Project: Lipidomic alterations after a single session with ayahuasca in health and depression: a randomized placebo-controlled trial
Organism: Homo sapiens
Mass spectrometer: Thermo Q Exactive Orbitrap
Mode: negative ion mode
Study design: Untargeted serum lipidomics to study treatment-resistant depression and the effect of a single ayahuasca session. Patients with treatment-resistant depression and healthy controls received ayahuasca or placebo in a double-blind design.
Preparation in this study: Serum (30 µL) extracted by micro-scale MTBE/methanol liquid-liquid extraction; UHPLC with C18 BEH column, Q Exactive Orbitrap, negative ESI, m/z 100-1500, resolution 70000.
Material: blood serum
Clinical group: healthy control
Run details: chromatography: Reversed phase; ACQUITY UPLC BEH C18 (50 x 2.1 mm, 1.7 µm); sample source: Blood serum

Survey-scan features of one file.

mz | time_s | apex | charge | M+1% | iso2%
670.5744 | 637 | 3.3e5 | - | - | -
387.2031 | 637 | 3.0e5 | - | - | -
641.2607 | 637 | 2.8e5 | - | - | -
403.1975 | 637 | 2.7e5 | - | - | -
902.6015 | 637 | 2.4e5 | - | - | -
316.9247 | 637 | 2.1e5 | - | - | -
227.1656 | 637 | 2.0e5 | - | - | -
568.3536 | 638 | 4.7e5 | - | - | -
545.4578 | 638 | 3.1e5 | - | - | -
209.9342 | 638 | 2.2e5 | - | - | -
392.9055 | 639 | 4.9e5 | - | - | -
597.2177 | 639 | 2.6e5 | - | - | -
510.3549 | 639 | 2.4e5 | - | - | -
500.9164 | 639 | 2.3e5 | - | - | -
471.2811 | 639 | 2.1e5 | - | - | -
156.9441 | 639 | 3.8e5 | - | - | -
643.5553 | 639 | 3.5e5 | - | - | -
727.2820 | 639 | 2.3e5 | - | - | -
217.0170 | 639 | 2.3e5 | - | - | -
229.1081 | 639 | 2.3e5 | - | - | -
435.8614 | 639 | 1.8e5 | - | - | -
331.1764 | 640 | 2.3e5 | - | - | -
101.0608 | 640 | 2.1e5 | - | - | -
581.4345 | 641 | 4.2e5 | - | - | -
394.9793 | 641 | 3.9e5 | - | - | -
769.3674 | 641 | 3.7e5 | 1 | 75 | -
608.4543 | 641 | 3.2e5 | - | - | -
440.9497 | 641 | 3.0e5 | - | - | -
437.0261 | 641 | 2.9e5 | - | - | -
743.3356 | 641 | 2.8e5 | - | - | -
393.2679 | 641 | 2.7e5 | - | - | -
675.3480 | 641 | 2.6e5 | - | - | -
254.9068 | 641 | 2.6e5 | - | - | -
561.3268 | 641 | 2.2e5 | - | - | -
328.9593 | 641 | 3.8e5 | - | - | -
459.3276 | 641 | 3.8e5 | - | - | -
472.9174 | 641 | 2.9e5 | - | - | -
612.3678 | 641 | 2.8e5 | - | - | -
556.8569 | 641 | 2.4e5 | - | - | -
821.5664 | 642 | 3.2e5 | - | - | -
686.5693 | 642 | 3.0e5 | - | - | -
334.9930 | 642 | 2.8e5 | - | - | -
703.6610 | 642 | 2.7e5 | - | - | -
796.5471 | 642 | 2.6e5 | - | - | -
257.0521 | 642 | 2.3e5 | - | - | -
211.1341 | 642 | 2.1e5 | - | - | -
352.9487 | 643 | 4.8e5 | - | - | -
844.5123 | 643 | 4.6e5 | - | - | -
284.0306 | 643 | 3.2e5 | - | - | -
813.3366 | 643 | 2.6e5 | - | - | -
203.9908 | 643 | 2.5e5 | - | - | -
294.8884 | 643 | 2.4e5 | - | - | -
328.8850 | 643 | 2.3e5 | - | - | -
509.3592 | 644 | 4.7e5 | - | - | -
151.0401 | 644 | 2.9e5 | - | - | -
484.3132 | 644 | 2.8e5 | - | - | -
223.0285 | 644 | 2.5e5 | - | - | -
483.0020 | 644 | 2.2e5 | - | - | -
185.1184 | 644 | 2.0e5 | - | - | -
720.4977 | 644 | 4.1e5 | - | - | -
428.9155 | 644 | 4.0e5 | - | - | -
158.1267 | 644 | 2.2e5 | - | - | -
746.5142 | 644 | 2.1e5 | - | - | -
705.6759 | 645 | 4.8e5 | - | - | -
355.0109 | 645 | 4.0e5 | - | - | -
336.9521 | 645 | 3.0e5 | - | - | -
165.0408 | 645 | 2.8e5 | - | - | -
478.9858 | 645 | 2.5e5 | - | - | -
788.5232 | 645 | 2.5e5 | - | - | -
469.0291 | 645 | 2.3e5 | - | - | -
172.1425 | 645 | 2.2e5 | - | - | -
378.9854 | 645 | 2.2e5 | - | - | -
183.1026 | 645 | 2.1e5 | - | - | -
701.5364 | 646 | 4.8e5 | - | - | -
749.7023 | 646 | 4.5e5 | - | - | -
412.9506 | 646 | 3.8e5 | - | - | -
874.3044 | 646 | 3.7e5 | - | - | -
875.3021 | 646 | 3.6e5 | - | - | -
418.9678 | 646 | 3.1e5 | - | - | -
442.9802 | 646 | 2.6e5 | - | - | -
592.9221 | 646 | 2.1e5 | - | - | -
356.9751 | 646 | 4.6e5 | - | - | -
276.9432 | 646 | 4.0e5 | - | - | -
285.0264 | 646 | 3.6e5 | - | - | -
306.0267 | 646 | 3.3e5 | - | - | -
876.5509 | 646 | 2.3e5 | - | - | -
341.1962 | 646 | 2.3e5 | - | - | -
491.2462 | 646 | 2.3e5 | - | - | -
680.5108 | 647 | 4.1e5 | - | - | -
465.2802 | 647 | 3.4e5 | - | - | -
511.3313 | 647 | 3.4e5 | - | - | -
242.2208 | 647 | 3.3e5 | - | - | -
242.1764 | 647 | 2.6e5 | - | - | -
150.0019 | 647 | 2.0e5 | - | - | -
227.1656 | 647 | 1.9e5 | - | - | -
574.9658 | 648 | 5.2e5 | - | - | -
141.0113 | 648 | 4.6e5 | - | - | -
873.3034 | 648 | 3.8e5 | - | - | -
688.3115 | 648 | 3.4e5 | - | - | -
457.9993 | 648 | 3.3e5 | - | - | -
516.9355 | 649 | 4.1e5 | - | - | -
252.9789 | 649 | 3.6e5 | - | - | -
316.9244 | 649 | 2.1e5 | - | - | -
141.0243 | 649 | 1.6e5 | - | - | -
328.8850 | 649 | 2.7e5 | - | - | -
818.6286 | 649 | 2.1e5 | - | - | -
868.6895 | 650 | 4.4e5 | 1 | 55 | -
842.6732 | 650 | 4.3e5 | - | - | -
844.6445 | 650 | 3.7e5 | - | - | -
820.5111 | 650 | 3.0e5 | - | - | -
396.8765 | 650 | 2.7e5 | - | - | -
419.2288 | 650 | 2.4e5 | - | - | -
183.0331 | 651 | 2.4e5 | - | - | -
287.1141 | 651 | 1.9e5 | - | - | -
603.4766 | 652 | 4.6e5 | - | - | -
623.5743 | 652 | 4.6e5 | - | - | -
605.4622 | 652 | 4.6e5 | - | - | -
745.7084 | 652 | 2.8e5 | - | - | -
358.9461 | 653 | 5.2e5 | - | - | -
549.3656 | 653 | 2.3e5 | - | - | -
314.9808 | 653 | 2.2e5 | - | - | -
300.0808 | 654 | 3.4e5 | - | - | -
297.0082 | 654 | 2.7e5 | - | - | -
264.1610 | 654 | 1.9e5 | - | - | -
678.6048 | 654 | 4.9e5 | - | - | -
704.6208 | 654 | 4.5e5 | - | - | -
610.3888 | 654 | 4.4e5 | - | - | -
503.2867 | 654 | 2.0e5 | - | - | -
759.4037 | 655 | 3.7e5 | - | - | -
747.7239 | 655 | 3.2e5 | - | - | -
416.9419 | 655 | 2.9e5 | - | - | -
791.7508 | 655 | 2.5e5 | - | - | -
217.0881 | 655 | 2.4e5 | - | - | -
371.2078 | 655 | 2.1e5 | - | - | -
217.0170 | 655 | 1.8e5 | - | - | -
651.2468 | 656 | 3.3e5 | - | - | -
345.1922 | 657 | 2.4e5 | - | - | -
141.0533 | 657 | 2.0e5 | - | - | -
216.9944 | 657 | 4.5e5 | - | - | -
365.0319 | 657 | 3.3e5 | - | - | -
470.2898 | 657 | 3.2e5 | - | - | -
275.0264 | 657 | 2.8e5 | - | - | -
227.1654 | 657 | 2.4e5 | - | - | -
440.9497 | 657 | 2.3e5 | - | - | -
429.2499 | 657 | 2.2e5 | - | - | -
429.2133 | 657 | 2.1e5 | - | - | -
692.6205 | 658 | 4.4e5 | - | - | -
464.0162 | 658 | 2.8e5 | - | - | -
473.2783 | 658 | 2.6e5 | - | - | -
228.0454 | 658 | 2.6e5 | - | - | -
312.9731 | 658 | 2.0e5 | - | - | -
385.1879 | 658 | 1.8e5 | - | - | -
437.4367 | 659 | 4.6e5 | - | - | -
303.1448 | 659 | 1.8e5 | - | - | -
925.8103 | 659 | 3.5e5 | - | - | -
416.9760 | 659 | 3.2e5 | - | - | -
654.5798 | 660 | 4.6e5 | - | - | -
681.5684 | 660 | 2.9e5 | - | - | -
341.2336 | 660 | 2.0e5 | - | - | -
391.1975 | 660 | 2.0e5 | - | - | -
627.5600 | 661 | 4.4e5 | - | - | -
787.7545 | 661 | 2.3e5 | - | - | -
383.2810 | 661 | 1.7e5 | - | - | -
424.4243 | 662 | 2.6e5 | - | - | -
858.6175 | 662 | 2.5e5 | - | - | -
718.7171 | 662 | 4.9e5 | - | - | -
828.5164 | 662 | 4.4e5 | - | - | -
203.9828 | 662 | 2.2e5 | - | - | -
203.9908 | 662 | 1.9e5 | - | - | -
789.7706 | 663 | 3.3e5 | - | - | -
487.2907 | 663 | 2.6e5 | - | - | -
411.3481 | 663 | 2.1e5 | - | - | -
173.1183 | 664 | 2.3e5 | - | - | -
694.6362 | 664 | 4.1e5 | - | - | -
879.5286 | 664 | 2.6e5 | - | - | -
433.2081 | 664 | 2.6e5 | - | - | -
292.9463 | 664 | 2.4e5 | - | - | -
401.1817 | 664 | 1.9e5 | - | - | -
287.1140 | 665 | 3.0e5 | - | - | -
375.2391 | 665 | 2.7e5 | - | - | -
796.5117 | 665 | 2.6e5 | - | - | -
389.2185 | 665 | 2.6e5 | - | - | -
216.9174 | 665 | 2.3e5 | - | - | -
173.0819 | 665 | 2.3e5 | - | - | -
188.0355 | 665 | 2.1e5 | - | - | -
224.9930 | 665 | 2.1e5 | - | - | -
334.9385 | 665 | 1.7e5 | - | - | -
351.2210 | 666 | 4.5e5 | - | - | -
981.5614 | 666 | 4.5e5 | - | - | -
877.5305 | 666 | 3.4e5 | - | - | -
129.0194 | 666 | 3.0e5 | - | - | -
854.5347 | 666 | 2.7e5 | - | - | -
417.2498 | 666 | 2.6e5 | - | - | -
358.9621 | 666 | 2.4e5 | - | - | -
359.2079 | 666 | 2.3e5 | - | - | -
319.1763 | 666 | 2.2e5 | - | - | -
378.9849 | 666 | 2.0e5 | - | - | -
173.0041 | 666 | 2.0e5 | - | - | -
125.0431 | 667 | 2.6e5 | - | - | -
101.0608 | 667 | 2.4e5 | - | - | -
